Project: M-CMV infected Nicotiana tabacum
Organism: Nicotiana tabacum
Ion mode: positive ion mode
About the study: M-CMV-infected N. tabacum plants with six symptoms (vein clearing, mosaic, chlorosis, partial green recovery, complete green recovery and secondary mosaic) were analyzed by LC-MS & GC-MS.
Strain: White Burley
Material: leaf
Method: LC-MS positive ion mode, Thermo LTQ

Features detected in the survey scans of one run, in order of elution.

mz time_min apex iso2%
322.4 5.32 5.1e4 -
594.5 5.32 4.4e4 -
581.1 5.32 4.2e4 -
595.6 5.32 4.1e4 -
633.2 5.32 2.8e4 -
825.6 5.32 2.0e4 -
611.4 5.32 1.7e4 -
384.6 5.32 1.6e4 -
849.9 5.32 1.6e4 -
611.8 5.32 1.6e4 -
813.7 5.32 1.5e4 -
441.3 5.32 1.5e4 -
954.0 5.32 1.5e4 -
522.9 5.33 6.3e4 -
325.3 5.33 5.9e4 -
995.0 5.33 5.5e4 -
577.3 5.33 5.4e4 -
149.0 5.33 3.6e4 -
572.3 5.33 3.4e4 -
286.2 5.33 2.9e4 -
651.9 5.33 2.3e4 -
921.8 5.33 2.3e4 -
587.6 5.33 2.0e4 -
608.5 5.33 2.0e4 -
614.9 5.33 2.0e4 -
497.7 5.33 1.8e4 -
848.7 5.33 1.7e4 -
808.5 5.33 1.7e4 -
956.4 5.33 1.7e4 -
645.1 5.33 1.7e4 -
276.2 5.33 1.5e4 -
599.9 5.33 1.5e4 -
947.7 5.33 1.5e4 -
541.5 5.33 1.4e4 -
605.9 5.33 1.4e4 -
805.7 5.33 1.4e4 -
507.5 5.33 1.4e4 -
310.3 5.33 4.2e4 -
687.5 5.33 3.4e4 -
862.9 5.33 3.3e4 -
227.1 5.33 2.6e4 -
960.8 5.33 2.6e4 -
606.9 5.33 2.1e4 -
998.0 5.33 2.1e4 -
889.7 5.33 1.9e4 -
869.6 5.33 1.6e4 -
770.5 5.33 1.5e4 -
574.4 5.34 3.7e4 -
854.8 5.34 3.6e4 -
571.4 5.34 2.5e4 -
308.4 5.34 2.0e4 -
975.7 5.34 1.9e4 -
667.7 5.34 1.7e4 -
643.9 5.34 1.4e4 -
778.6 5.34 1.4e4 -
554.8 5.35 5.9e4 -
616.7 5.35 3.6e4 -
854.6 5.35 2.6e4 -
691.3 5.35 1.6e4 -
977.8 5.35 1.6e4 -
867.7 5.35 1.4e4 -
421.4 5.35 2.9e4 -
765.9 5.35 2.1e4 -
449.5 5.35 1.7e4 -
953.1 5.35 1.6e4 -
620.7 5.35 1.4e4 -
318.4 5.36 3.9e4 -
886.9 5.36 3.2e4 -
859.7 5.36 2.5e4 -
200.4 5.36 2.5e4 -
735.7 5.36 2.4e4 -
789.9 5.36 2.3e4 -
793.8 5.36 2.1e4 -
703.7 5.36 1.6e4 -
737.7 5.36 1.5e4 -
631.8 5.37 3.8e4 -
568.9 5.37 3.1e4 -
200.2 5.37 2.5e4 -
759.6 5.37 2.3e4 -
968.9 5.37 2.0e4 -
639.7 5.37 1.8e4 -
635.7 5.37 1.7e4 -
686.8 5.37 1.5e4 -
314.2 5.38 5.1e4 -
881.6 5.38 4.7e4 -
817.7 5.38 4.1e4 -
795.5 5.38 3.9e4 -
959.9 5.38 3.8e4 -
312.3 5.38 3.7e4 -
362.2 5.38 3.7e4 -
300.3 5.38 2.9e4 -
835.7 5.38 2.9e4 -
392.3 5.38 2.3e4 -
857.1 5.38 2.3e4 -
372.4 5.38 2.1e4 -
906.0 5.38 2.1e4 -
823.4 5.38 2.0e4 -
427.5 5.38 1.9e4 -
953.7 5.38 1.8e4 -
969.1 5.38 1.7e4 -
